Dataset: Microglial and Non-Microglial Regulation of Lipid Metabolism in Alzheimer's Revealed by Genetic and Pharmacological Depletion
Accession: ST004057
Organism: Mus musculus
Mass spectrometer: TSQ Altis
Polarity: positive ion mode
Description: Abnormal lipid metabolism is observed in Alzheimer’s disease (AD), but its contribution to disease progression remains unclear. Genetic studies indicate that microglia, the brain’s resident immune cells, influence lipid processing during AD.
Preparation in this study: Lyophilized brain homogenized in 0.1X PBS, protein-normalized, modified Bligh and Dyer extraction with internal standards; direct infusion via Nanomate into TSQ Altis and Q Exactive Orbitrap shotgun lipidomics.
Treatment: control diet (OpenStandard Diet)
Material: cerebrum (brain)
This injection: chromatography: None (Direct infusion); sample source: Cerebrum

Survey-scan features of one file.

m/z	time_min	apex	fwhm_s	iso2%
699.7	0.07	2.2e5	4	-
960.0	0.08	2.4e5	28	-
894.0	0.08	2.1e5	9	-
836.1	0.12	2.3e5	6	-
910.1	0.12	2.3e5	12	-
864.9	0.12	2.1e5	10	-
572.0	0.13	2.3e5	19	-
881.5	0.13	1.9e5	7	-
598.8	0.13	1.3e5	7	-
637.6	0.15	2.0e5	11	-
855.3	0.17	2.3e5	10	-
949.8	0.17	2.2e5	14	-
715.1	0.17	2.1e5	7	-
684.6	0.17	2.1e5	29	-
520.0	0.17	1.4e5	13	-
605.6	0.18	2.4e5	11	-
954.4	0.18	2.0e5	21	-
587.6	0.18	1.8e5	9	-
509.4	0.20	2.4e5	12	-
654.8	0.20	1.8e5	11	-
865.8	0.20	1.8e5	10	-
581.2	0.20	1.7e5	35	-
539.1	0.20	1.6e5	18	-
514.0	0.20	1.1e5	6	-
943.1	0.22	2.2e5	18	-
967.9	0.22	2.1e5	5	-
628.1	0.22	1.9e5	25	-
575.9	0.22	1.8e5	11	-
592.0	0.23	2.4e5	14	-
923.6	0.23	2.1e5	8	-
593.6	0.23	2.0e5	13	-
673.7	0.23	1.9e5	10	-
604.9	0.23	1.8e5	29	-
955.0	0.25	2.3e5	25	-
953.0	0.25	2.1e5	13	-
934.2	0.25	2.0e5	14	-
533.1	0.25	2.0e5	35	-
527.9	0.25	2.0e5	7	-
948.3	0.25	2.0e5	14	-
961.1	0.25	1.8e5	5	-
862.5	0.27	2.5e5	21	-
912.0	0.27	2.5e5	7	-
931.0	0.27	2.3e5	28	-
536.1	0.27	1.6e5	25	-
974.7	0.28	2.4e5	14	-
961.9	0.28	2.4e5	26	-
972.3	0.28	2.3e5	54	-
984.1	0.28	2.3e5	6	-
574.1	0.28	2.0e5	6	-
661.7	0.28	2.0e5	27	-
648.9	0.28	1.9e5	4	-
983.1	0.28	1.9e5	12	-
656.8	0.28	1.7e5	20	-
561.2	0.28	1.6e5	41	-
566.4	0.28	1.3e5	18	-
897.9	0.30	2.4e5	24	-
998.6	0.30	2.4e5	30	-
869.2	0.30	2.3e5	24	-
729.1	0.30	2.2e5	28	-
597.4	0.30	2.1e5	8	-
709.2	0.30	2.0e5	6	-
563.0	0.30	2.0e5	10	-
971.9	0.30	1.9e5	8	-
600.8	0.30	1.8e5	17	-
510.4	0.30	1.7e5	11	-
905.2	0.32	2.4e5	4	-
618.8	0.32	2.4e5	31	-
929.6	0.32	2.3e5	9	-
727.6	0.32	2.3e5	12	-
708.1	0.32	2.3e5	6	-
715.3	0.32	2.2e5	20	-
867.7	0.32	2.1e5	7	-
997.4	0.32	2.1e5	14	-
978.9	0.32	2.0e5	26	-
553.0	0.32	1.9e5	47	-
611.7	0.32	1.8e5	8	-
550.3	0.32	1.7e5	27	-
554.0	0.32	1.7e5	19	-
579.9	0.32	1.6e5	11	-
966.8	0.32	1.5e5	10	-
565.9	0.32	1.5e5	17	-
559.7	0.32	1.4e5	27	-
599.7	0.32	1.4e5	7	-
661.2	0.33	2.3e5	12	-
952.8	0.33	2.2e5	38	-
881.2	0.33	2.2e5	31	-
691.6	0.33	2.2e5	7	-
959.5	0.33	1.9e5	10	-
686.0	0.33	1.7e5	12	-
614.8	0.33	1.5e5	9	-
560.6	0.33	1.4e5	24	-
613.2	0.35	2.5e5	45	-
744.0	0.35	2.4e5	12	-
933.4	0.35	2.3e5	37	-
707.3	0.35	2.3e5	6	-
589.7	0.35	2.0e5	19	-
858.5	0.35	2.0e5	10	-
663.5	0.35	2.0e5	45	-
685.2	0.35	2.0e5	13	-
923.3	0.35	1.9e5	8	-
627.7	0.35	1.7e5	11	-
590.8	0.35	1.7e5	16	-
540.6	0.35	1.2e5	8	-
647.8	0.37	2.3e5	14	-
995.0	0.37	2.3e5	17	-
927.4	0.37	2.2e5	46	-
948.6	0.37	2.2e5	16	-
713.4	0.37	2.1e5	52	-
579.2	0.37	2.1e5	22	-
652.5	0.37	2.0e5	20	-
628.6	0.37	1.8e5	8	-
570.3	0.37	1.7e5	12	-
910.2	0.38	2.4e5	5	-
847.2	0.38	2.4e5	19	-
699.8	0.38	2.4e5	18	-
909.3	0.38	2.3e5	16	-
717.2	0.38	2.2e5	39	-
956.5	0.38	2.2e5	26	-
733.9	0.38	1.9e5	8	-
591.1	0.38	1.9e5	41	-
562.0	0.38	1.8e5	10	-
544.9	0.38	1.7e5	12	-
569.0	0.38	1.6e5	30	-
676.8	0.38	1.6e5	7	-
504.9	0.38	1.5e5	9	-
524.1	0.38	1.3e5	26	-
938.3	0.40	2.4e5	26	-
866.8	0.40	2.3e5	24	-
715.7	0.40	2.1e5	18	-
633.9	0.40	2.0e5	11	-
705.1	0.40	2.0e5	12	-
713.0	0.40	2.0e5	9	-
690.9	0.40	2.0e5	15	-
654.4	0.40	2.0e5	15	-
651.0	0.40	2.0e5	6	-
884.2	0.40	1.9e5	13	-
587.9	0.40	1.9e5	31	-
551.9	0.40	1.9e5	13	-
644.1	0.40	1.7e5	12	-
517.5	0.40	1.6e5	10	-
508.1	0.40	1.6e5	40	-
557.0	0.42	1.8e5	18	-
595.5	0.42	1.7e5	7	-
664.3	0.42	1.6e5	5	-
504.1	0.42	1.2e5	6	-
952.3	0.43	2.2e5	35	-
875.0	0.43	2.1e5	14	-
548.9	0.43	2.1e5	23	-
688.8	0.43	2.0e5	14	-
720.1	0.43	1.9e5	12	-
678.5	0.43	1.9e5	38	-
585.7	0.43	1.7e5	27	-
598.0	0.43	1.5e5	25	-
505.9	0.43	1.3e5	12	-
927.0	0.45	2.4e5	4	-
685.5	0.45	2.3e5	8	-
936.4	0.45	2.3e5	26	-
994.7	0.45	2.2e5	30	-
900.0	0.47	2.4e5	12	-
905.4	0.47	2.3e5	15	-
918.4	0.47	2.1e5	30	-
716.2	0.47	2.0e5	24	-
995.4	0.47	1.8e5	9	-
690.3	0.47	1.8e5	30	-
642.4	0.47	1.7e5	42	-
620.6	0.47	1.5e5	8	-
512.2	0.47	1.3e5	9	-
919.1	0.48	2.4e5	15	-
728.3	0.48	2.4e5	20	-
613.7	0.48	2.1e5	11	-
635.0	0.48	1.7e5	41	-
546.7	0.48	1.6e5	6	-
643.4	0.48	1.3e5	7	-
584.4	0.48	1.2e5	13	-
735.9	0.50	2.4e5	7	-
730.2	0.50	2.4e5	5	-
727.3	0.50	2.3e5	11	-
940.7	0.50	2.3e5	16	-
942.0	0.50	2.2e5	23	-
773.0	0.50	2.2e5	9	-
615.3	0.50	2.1e5	19	-
958.7	0.50	2.1e5	11	-
728.7	0.50	2.0e5	10	-
562.5	0.50	1.8e5	5	-
619.7	0.50	1.4e5	21	-
726.4	0.52	2.5e5	13	-
865.6	0.52	2.4e5	14	-
916.1	0.52	2.4e5	25	-
885.0	0.52	2.3e5	15	-
998.9	0.52	2.0e5	31	-
977.2	0.52	2.0e5	21	-
959.1	0.52	2.0e5	15	-
576.7	0.52	1.7e5	14	-
606.8	0.52	1.6e5	49	-
612.3	0.52	1.2e5	10	-
944.3	0.53	2.5e5	31	-
949.1	0.53	2.3e5	26	-
880.5	0.53	2.3e5	21	-
831.1	0.53	2.1e5	11	-
947.4	0.53	2.1e5	39	-
